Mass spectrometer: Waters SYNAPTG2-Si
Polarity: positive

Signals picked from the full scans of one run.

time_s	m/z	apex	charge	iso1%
93	310.083	3.0e4	2	30
93	296.085	3.0e4	2	36
93	318.071	1.6e4	-	-
93	214.041	1.4e4	2	17
93	357.143	1.3e4	1	7
93	206.053	1.3e4	2	21
94	350.154	4.3e4	2	28
94	304.075	2.0e4	-	-
95	122.065	1.7e4	-	-
99	200.044	2.4e4	-	-
99	191.039	1.2e4	-	-
100	118.122	4.3e4	1	5
101	351.182	1.7e4	1	18
102	159.068	1.2e4	2	16
103	127.086	8.8e4	1	5
104	293.107	2.2e4	-	-
105	392.679	1.3e4	2	34
108	287.126	1.0e5	1	14
108	223.166	1.4e4	1	8
114	301.149	4.2e5	-	-
114	302.145	1.7e5	1	19
114	301.497	1.3e4	-	-
115	357.645	4.9e4	2	39
115	176.092	4.3e4	1	5
115	238.431	3.6e4	3	35
115	538.196	1.8e4	1	20
115	289.142	1.5e4	-	-
118	110.059	2.6e4	1	5
119	138.074	1.7e5	1	9
119	137.076	6.7e4	-	-
119	120.060	2.3e4	1	3
121	451.194	1.8e4	1	11
123	319.151	2.5e4	-	-
124	354.139	1.4e4	1	14
125	463.196	1.4e5	1	23
129	150.056	1.2e5	1	9
129	262.130	3.3e4	-	-
129	168.065	1.5e4	1	6
129	280.139	1.4e4	1	8
130	349.198	1.8e4	1	12
